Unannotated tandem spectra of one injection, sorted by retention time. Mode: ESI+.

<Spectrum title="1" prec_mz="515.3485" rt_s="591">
<mzs>515.3545 480.0543 354.8191 470.3134 256.2681 454.3195 504.9529 283.2613 432.3508 513.3459 256.2322 469.3084 513.2734 138.9065</mzs>
<intensities>100 6 6 6 6 5 5 5 4 4 3 3 3 3</intensities>
</Spectrum>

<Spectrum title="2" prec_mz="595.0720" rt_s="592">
<mzs>595.0754 310.3108 593.3884 311.3182 227.1999 592.3895 233.1781 117.0911 190.1542 132.0869 178.1096 251.1687 343.3111 592.4280</mzs>
<intensities>100 63 62 52 33 31 28 28 27 26 25 25 24 24</intensities>
</Spectrum>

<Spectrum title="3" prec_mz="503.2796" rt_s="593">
<mzs>503.2784 501.3783 501.3393 457.2793 399.2351 501.3022 342.1997 311.2794 387.0674 252.8716 430.3458 408.1965 463.0050 198.0178</mzs>
<intensities>100 11 11 8 7 7 6 6 5 5 5 5 5 4</intensities>
</Spectrum>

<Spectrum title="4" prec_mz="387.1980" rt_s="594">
<mzs>387.1971 385.2651 283.1536 341.1909 295.1853 385.1846 173.0894 205.1888 175.0972</mzs>
<intensities>100 65 14 9 8 7 6 5 5</intensities>
</Spectrum>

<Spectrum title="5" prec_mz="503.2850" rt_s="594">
<mzs>503.2850 457.2688 501.3458 483.3584 307.1884 500.3940 95.0839 462.0132 353.2351 88.0481 117.0906 457.1729 445.2416 459.3451</mzs>
<intensities>100 25 22 9 7 7 6 5 5 5 5 4 4 4</intensities>
</Spectrum>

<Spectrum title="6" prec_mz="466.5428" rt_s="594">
<mzs>466.5371 423.9321 239.1436 181.9590 133.0830 397.9572 131.0856 178.8181 465.0424 146.1103 177.1141 421.3508 283.0804 296.3336</mzs>
<intensities>100 13 11 11 7 7 6 6 6 5 5 5 5 5</intensities>
</Spectrum>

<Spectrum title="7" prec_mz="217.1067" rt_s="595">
<mzs>217.1058 90.9775 213.0855 80.9484 133.9265 175.0418 82.9434</mzs>
<intensities>100 13 10 9 7 6 5</intensities>
</Spectrum>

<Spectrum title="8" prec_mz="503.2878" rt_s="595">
<mzs>501.3558 457.2911 501.3029 319.1412 471.4300 87.9783 306.2344 371.2171 227.0840 283.2560 417.2044 482.3336 261.1621 500.3597</mzs>
<intensities>100 77 69 40 39 37 32 32 31 29 28 27 26 23</intensities>
</Spectrum>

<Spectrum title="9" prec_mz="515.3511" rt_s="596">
<mzs>515.3558 512.5189 513.4894 407.9032 253.1405 513.2316 243.8416 283.2740 512.0135 512.1998 98.9862 133.0877 512.3824 512.7559</mzs>
<intensities>100 12 11 10 6 6 6 6 6 6 5 5 5 5</intensities>
</Spectrum>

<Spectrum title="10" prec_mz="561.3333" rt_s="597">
<mzs>561.3250 559.3755 559.5240 124.0840 516.3037 559.1251 230.9683 413.2823 264.2824 523.0317 558.4581 309.3299 299.1534 87.0443</mzs>
<intensities>100 76 28 7 6 6 5 5 5 5 5 4 4 4</intensities>
</Spectrum>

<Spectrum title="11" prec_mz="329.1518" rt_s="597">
<mzs>329.1560 90.9743 133.0861 283.1460 327.3685 227.1425 257.0417 327.3337</mzs>
<intensities>100 17 10 8 8 8 8 6</intensities>
</Spectrum>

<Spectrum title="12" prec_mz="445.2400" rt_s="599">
<mzs>445.2396 443.3004 443.3350 399.2249 442.1455 209.0100 90.9766 133.0825 205.0533 283.2481 353.2292 261.0409 380.9998 400.2327</mzs>
<intensities>100 43 24 11 8 6 6 5 5 4 4 4 3 3</intensities>
</Spectrum>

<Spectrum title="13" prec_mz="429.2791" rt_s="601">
<mzs>427.3047 263.2744 427.1987 90.9779 292.9727 297.0555 161.0633 322.8696 362.9872 222.9756 164.9476 369.1701 162.9078 427.4714</mzs>
<intensities>100 8 8 7 7 7 7 7 7 7 6 5 5 5</intensities>
</Spectrum>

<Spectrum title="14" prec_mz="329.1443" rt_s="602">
<mzs>90.9771 158.9615 185.0947 327.2537 327.3485 282.8186 327.3826 310.3083</mzs>
<intensities>100 98 53 37 35 33 32 27</intensities>
</Spectrum>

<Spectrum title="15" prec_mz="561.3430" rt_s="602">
<mzs>559.3810 310.3152 559.4549 559.5175 546.5537 479.3236 251.1290 341.1946 469.3004 515.2729 411.0268 248.1573 355.0479 437.1953</mzs>
<intensities>100 14 9 8 7 6 6 5 5 5 5 5 5 5</intensities>
</Spectrum>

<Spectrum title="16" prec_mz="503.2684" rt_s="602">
<mzs>501.3414 457.2805 277.0715 437.1853 299.2807 311.2927 341.1853 289.0550 454.9588 345.8265 400.2416 501.2143 500.4718</mzs>
<intensities>100 38 33 32 25 25 25 24 24 23 19 18 17</intensities>
</Spectrum>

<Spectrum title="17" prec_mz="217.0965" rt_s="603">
<mzs>90.9760 80.9484 200.9252</mzs>
<intensities>100 84 33</intensities>
</Spectrum>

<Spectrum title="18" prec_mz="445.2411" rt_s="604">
<mzs>445.2412 443.3345 399.2300 443.2923 443.2493 223.0610 375.8827 400.2222 300.1848 217.1208 442.3486 208.8867 341.0128 311.2766</mzs>
<intensities>100 21 19 13 8 7 7 7 6 6 5 5 5 4</intensities>
</Spectrum>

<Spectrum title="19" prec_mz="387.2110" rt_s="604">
<mzs>341.1879 385.2551 385.2916 317.9722 297.1604 344.9862 304.9818 333.0081 348.9817 146.9162 342.1877 385.3666 295.1894 283.1500</mzs>
<intensities>100 83 54 41 36 35 31 30 29 28 27 24 23 22</intensities>
</Spectrum>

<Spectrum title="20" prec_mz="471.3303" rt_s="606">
<mzs>471.3248 469.3361 469.3080 389.1246 468.5477 443.3045 300.9669 361.3228 396.6694 468.1852 248.8599 247.1189 300.9965 169.0773</mzs>
<intensities>100 11 9 8 8 8 7 7 7 7 6 5 5 5</intensities>
</Spectrum>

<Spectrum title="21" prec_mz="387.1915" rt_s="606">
<mzs>385.2597 341.1959 384.9950 176.0715 249.1703 341.3528 218.9152 229.0357 90.9745 347.1376 283.1382 216.9228 342.1997</mzs>
<intensities>100 48 24 22 20 19 17 16 15 12 11 10 10</intensities>
</Spectrum>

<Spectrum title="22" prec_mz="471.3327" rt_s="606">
<mzs>471.3295 468.5420 301.1008 300.7872 217.0473 199.9936 171.1293 469.2813 469.3102 469.5011 369.2297 433.4911 351.1910 301.1740</mzs>
<intensities>100 9 9 6 6 6 6 5 5 5 4 4 4 3</intensities>
</Spectrum>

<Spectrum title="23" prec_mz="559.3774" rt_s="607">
<mzs>559.3823 515.3149 557.5408 556.3672 253.2804 328.8542 556.4236 99.0795 192.0005 327.1812 158.9577 203.1255 226.1145 493.2292</mzs>
<intensities>100 16 11 10 9 9 9 8 8 7 7 7 7 7</intensities>
</Spectrum>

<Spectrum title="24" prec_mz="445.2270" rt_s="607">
<mzs>443.2895 443.3407 341.0188 226.9389 195.0953 399.2373 87.0421 224.8810 442.9955 140.9785 302.1274 371.2334 443.4893 161.1264</mzs>
<intensities>100 74 23 21 20 19 18 18 17 16 16 16 16 15</intensities>
</Spectrum>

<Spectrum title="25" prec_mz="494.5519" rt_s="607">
<mzs>98.9827 492.5386 437.1902 258.9027 161.8282 253.1755 315.1549 246.7963 411.0270 158.9694 115.0738 184.8963 243.8451 326.8802</mzs>
<intensities>100 52 47 46 45 40 36 31 31 30 29 29 29 29</intensities>
</Spectrum>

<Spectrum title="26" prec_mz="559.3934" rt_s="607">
<mzs>515.3177 513.3686 516.3180 557.3949 557.1778 517.1223 389.0322 87.0451 222.9695 439.2950 175.1347 511.3578 227.0847 312.2639</mzs>
<intensities>100 89 82 76 73 55 53 51 51 49 45 44 42 42</intensities>
</Spectrum>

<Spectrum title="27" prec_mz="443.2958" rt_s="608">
<mzs>440.5168 399.2394 440.4760 314.7376 415.2040 122.9349 428.3268 441.2094 204.9798 87.0426 359.0133 216.9212 441.3171 175.1297</mzs>
<intensities>100 92 68 58 56 52 52 52 46 38 38 36 36 34</intensities>
</Spectrum>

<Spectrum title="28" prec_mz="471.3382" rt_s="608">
<mzs>387.2919 80.9474 120.0931 299.2658 293.1314 469.3810 101.0615 235.0952 302.0292 469.2073 161.0051 335.1462 469.3158 468.3617</mzs>
<intensities>100 94 89 89 86 86 83 77 71 69 66 60 60 57</intensities>
</Spectrum>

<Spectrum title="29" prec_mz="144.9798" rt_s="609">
<mzs>121.9656 144.9792 131.9623</mzs>
<intensities>100 33 15</intensities>
</Spectrum>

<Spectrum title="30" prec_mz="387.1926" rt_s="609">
<mzs>385.2555 341.1968 123.0785 385.2938 185.8858 123.1174 339.3432 107.9672 297.3192 327.0053 359.1273 385.3632 342.7646 190.9755</mzs>
<intensities>100 64 26 23 21 19 17 15 14 14 14 12 12 11</intensities>
</Spectrum>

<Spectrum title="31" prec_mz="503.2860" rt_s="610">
<mzs>503.2815 457.2729 501.3221 438.1953 501.3844 458.2860 440.4598 168.0795 332.9632 500.4213 501.4956 437.1770</mzs>
<intensities>100 15 9 6 5 4 3 3 3 3 3 2</intensities>
</Spectrum>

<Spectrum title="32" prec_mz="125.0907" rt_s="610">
<mzs>125.0913 83.0614 84.0607 117.8722</mzs>
<intensities>100 71 13 11</intensities>
</Spectrum>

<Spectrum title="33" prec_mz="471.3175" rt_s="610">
<mzs>469.2149 428.2703 101.0466 469.3970 406.1149 469.3452 335.2865 468.4254 469.0152 336.8024 425.3169 316.7890 423.3353 410.2330</mzs>
<intensities>100 67 63 61 56 54 48 46 46 44 44 33 31 30</intensities>
</Spectrum>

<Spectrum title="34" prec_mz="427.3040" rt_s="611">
<mzs>427.3009 109.1023 356.9818 303.1208 219.1336 379.3146 409.8195 425.2822 381.2849 425.3320 267.1440 331.1688 425.4879</mzs>
<intensities>100 8 7 7 6 6 6 6 5 5 4 4 4</intensities>
</Spectrum>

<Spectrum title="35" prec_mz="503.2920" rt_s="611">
<mzs>501.3403 457.2743 172.9819 91.0429 428.9721 195.0501 336.9407 401.2356 399.2364 385.2233 457.1935 213.0524 315.1547 175.0384</mzs>
<intensities>100 69 33 32 28 26 25 25 24 22 21 20 19 18</intensities>
</Spectrum>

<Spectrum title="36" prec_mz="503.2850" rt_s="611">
<mzs>503.2851 457.2687 501.3354 458.2754 501.4660 202.9728 310.0946 457.0754 146.9842 242.1041 501.3922 177.9947 498.7970 117.0921</mzs>
<intensities>100 10 6 5 4 4 4 4 4 4 3 3 3 3</intensities>
</Spectrum>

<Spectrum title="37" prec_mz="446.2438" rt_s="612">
<mzs>446.2372 341.1963 443.2886 399.2310 400.2389 444.3462 107.9706 444.2979 301.1627 431.4002 444.2448 353.2286 243.9460 357.1901</mzs>
<intensities>100 70 67 50 47 41 31 31 30 27 26 25 24 22</intensities>
</Spectrum>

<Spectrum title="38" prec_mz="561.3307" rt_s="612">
<mzs>561.3248 559.3823 559.5187 559.2673 301.1081 514.3208 559.1380 473.2965 282.2794 310.3183 357.1825 457.2976</mzs>
<intensities>100 96 19 9 6 5 5 4 4 4 4 4</intensities>
</Spectrum>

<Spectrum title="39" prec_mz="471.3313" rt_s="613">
<mzs>471.3287 469.3194 468.5428 385.4018 187.0381 428.0057 232.9845 117.0520 424.0562 240.1518 409.1792 448.9994 432.9499</mzs>
<intensities>100 11 10 9 8 7 7 6 6 6 5 4 3</intensities>
</Spectrum>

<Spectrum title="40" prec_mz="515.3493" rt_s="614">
<mzs>515.3563 512.4974 150.1327 295.1790 273.0571 347.1288 404.0289 513.3278 470.2155 512.2898 161.1328</mzs>
<intensities>100 13 7 7 6 6 6 6 6 5 4</intensities>
</Spectrum>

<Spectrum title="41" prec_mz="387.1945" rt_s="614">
<mzs>385.2553 341.1929 385.3022 80.9471 125.0851 384.2796 141.0670 342.1890</mzs>
<intensities>100 55 50 24 21 15 14 13</intensities>
</Spectrum>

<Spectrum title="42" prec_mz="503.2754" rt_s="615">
<mzs>457.2798 501.3697 437.2098 368.9878 458.2800 437.1817 87.0279 87.0566 501.0657 501.2942 432.9926 150.9951 442.0215 482.9887</mzs>
<intensities>100 94 40 38 38 35 33 33 28 24 22 21 21 21</intensities>
</Spectrum>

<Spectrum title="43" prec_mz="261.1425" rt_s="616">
<mzs>90.9767</mzs>
<intensities>100</intensities>
</Spectrum>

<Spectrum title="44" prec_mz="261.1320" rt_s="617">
<mzs>261.1312 155.0698 203.1483</mzs>
<intensities>100 8 6</intensities>
</Spectrum>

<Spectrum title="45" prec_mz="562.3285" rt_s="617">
<mzs>559.3785 562.3277 560.3843 282.2767 559.5130 310.3126 560.5178 559.3252 516.3191 457.2722 492.9922 398.9897 429.0844 560.8029</mzs>
<intensities>100 58 27 25 23 16 12 9 8 8 8 7 6 6</intensities>
</Spectrum>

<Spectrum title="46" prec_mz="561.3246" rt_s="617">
<mzs>561.3258 559.3824 559.5138 310.3161 516.3243 479.3208 134.0243 493.0301 515.3065 149.1126 428.2790 494.1261 406.8940 131.0693</mzs>
<intensities>100 92 27 15 7 6 6 6 5 5 5 5 4 4</intensities>
</Spectrum>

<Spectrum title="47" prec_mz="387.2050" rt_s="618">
<mzs>387.1996 385.2623 341.1997 118.8561 385.3320 107.0869 284.1525</mzs>
<intensities>100 17 13 8 6 5 3</intensities>
</Spectrum>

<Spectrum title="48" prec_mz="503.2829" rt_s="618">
<mzs>503.2837 457.2784 285.8178 501.3337 411.2416 242.1127 478.3247 107.9633 269.9624 205.0942 437.1870 244.9994 437.6731 443.3120</mzs>
<intensities>100 18 11 10 6 6 5 5 5 5 5 5 4 4</intensities>
</Spectrum>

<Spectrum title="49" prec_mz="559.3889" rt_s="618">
<mzs>559.3823 515.3225 457.2728 191.0242 557.3650 556.3675 173.1491 127.0637 555.3567 119.0863 313.1980 416.2399 203.1279 107.0882</mzs>
<intensities>100 24 10 8 8 8 7 7 6 6 6 5 5 5</intensities>
</Spectrum>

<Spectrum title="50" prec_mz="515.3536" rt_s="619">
<mzs>515.3535 261.2516 470.3381 470.3740 291.1589 468.3531 288.1499 346.9833 445.1133 473.0047 513.4979 379.0777 471.7963 282.2760</mzs>
<intensities>100 9 7 7 7 7 5 5 5 5 5 4 4 4</intensities>
</Spectrum>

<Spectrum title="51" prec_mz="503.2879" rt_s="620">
<mzs>501.3542 458.2980 457.2749 486.3444 175.1369 289.1001 501.5476 111.0792 82.9390 179.1020 283.1463 501.2949 496.8389 501.2039</mzs>
<intensities>100 29 25 25 21 20 20 19 18 17 16 16 15 13</intensities>
</Spectrum>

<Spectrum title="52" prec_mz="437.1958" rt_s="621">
<mzs>98.9837 437.1928 87.0466 268.1731 267.1828 269.0015 161.1290 178.1613 90.0632 267.1661 281.1470 285.1374 295.2259 177.1622</mzs>
<intensities>100 16 9 9 7 6 6 6 5 5 5 5 4 4</intensities>
</Spectrum>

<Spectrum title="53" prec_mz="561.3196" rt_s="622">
<mzs>561.3253 559.3781 559.5202 457.2814 516.3257 282.2765 167.0679 559.7852 190.0445 226.1251 402.2390 515.3291 117.0936 369.2224</mzs>
<intensities>100 61 38 8 7 6 5 5 4 4 4 3 3 3</intensities>
</Spectrum>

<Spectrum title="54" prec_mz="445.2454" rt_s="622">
<mzs>445.2416 443.3069 353.6881 443.1928 362.1409 399.2379 165.0923 442.3478 82.9493 403.1954 199.0911 271.1106 217.0061 377.1883</mzs>
<intensities>100 19 9 7 7 7 6 6 6 4 4 4 4 4</intensities>
</Spectrum>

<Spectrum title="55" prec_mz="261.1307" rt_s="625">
<mzs>146.0706 216.1255 159.0432</mzs>
<intensities>100 71 56</intensities>
</Spectrum>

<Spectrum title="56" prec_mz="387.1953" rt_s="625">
<mzs>387.2005 385.2633 385.2863 341.1861 376.0453 384.9989 283.1663 273.3054</mzs>
<intensities>100 19 16 11 6 5 5 4</intensities>
</Spectrum>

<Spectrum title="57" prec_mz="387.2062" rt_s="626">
<mzs>385.2536 341.1911 385.2823 283.1287 106.9671 80.9501 295.1904 225.1093</mzs>
<intensities>100 69 62 25 24 23 22 20</intensities>
</Spectrum>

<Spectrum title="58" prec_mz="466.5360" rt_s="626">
<mzs>466.5339 229.1498 152.1113 407.2345 333.0273 213.0159 105.0698 251.1615 341.0964 347.2192 149.0208 191.9074 229.2201 353.1585</mzs>
<intensities>100 11 10 10 9 8 7 7 7 7 7 6 6 6</intensities>
</Spectrum>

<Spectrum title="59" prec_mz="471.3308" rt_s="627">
<mzs>471.3315 469.3379 468.5689 468.2617 386.9996 139.0861 107.9640 201.1865 413.2228 319.1198 433.0101 469.4684 466.5207</mzs>
<intensities>100 5 4 3 2 2 2 2 2 2 2 2 2</intensities>
</Spectrum>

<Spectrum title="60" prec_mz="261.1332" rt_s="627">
<mzs>261.1314 126.0653 233.9042 180.1789 215.8848 90.9797</mzs>
<intensities>100 8 8 7 6 5</intensities>
</Spectrum>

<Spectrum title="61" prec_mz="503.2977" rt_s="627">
<mzs>501.3410 437.1905 341.2023 319.2108 164.0998 400.2484 411.2735 98.9837 438.1952 259.1177 457.2944 459.2950 434.9715 437.2364</mzs>
<intensities>100 81 53 43 42 42 39 38 38 34 33 32 30 29</intensities>
</Spectrum>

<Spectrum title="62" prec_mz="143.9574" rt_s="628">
<mzs>121.9660 131.9612 126.9685 117.9806</mzs>
<intensities>100 16 6 4</intensities>
</Spectrum>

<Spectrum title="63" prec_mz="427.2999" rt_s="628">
<mzs>427.3026 90.9770 358.9892 210.9581 311.1161 409.2819 383.9818 145.0220 309.2848 408.3654 425.3806 425.2910</mzs>
<intensities>100 7 6 5 5 5 4 4 4 4 4 3</intensities>
</Spectrum>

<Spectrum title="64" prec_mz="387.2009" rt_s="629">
<mzs>387.2025 385.2609 341.1938 90.9754 140.0691 319.0114 385.1815 321.1396 383.4026</mzs>
<intensities>100 38 26 8 8 7 6 6 5</intensities>
</Spectrum>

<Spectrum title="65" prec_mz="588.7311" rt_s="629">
<mzs>206.1456 406.1554 102.0607 91.9795 585.4058 585.9109 115.1128 553.3394 574.6038 585.5881 587.0426 588.7358 133.9527 371.7401</mzs>
<intensities>100 100 95 86 86 84 76 73 73 73 73 73 70 70</intensities>
</Spectrum>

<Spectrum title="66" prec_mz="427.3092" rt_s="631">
<mzs>291.1606 389.1990 324.3142 425.3216 259.1638 402.3507 425.2154 167.1063 223.0447 387.1953</mzs>
<intensities>100 82 68 57 55 45 45 43 43 39</intensities>
</Spectrum>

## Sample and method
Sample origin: Homo sapiens
MS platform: maXis impact HD
Method: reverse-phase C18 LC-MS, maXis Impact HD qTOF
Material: stool (fecal swab)
Extract: 90% ethanol-water
Project: American Gut Phase 1 - Metabolomics
Repository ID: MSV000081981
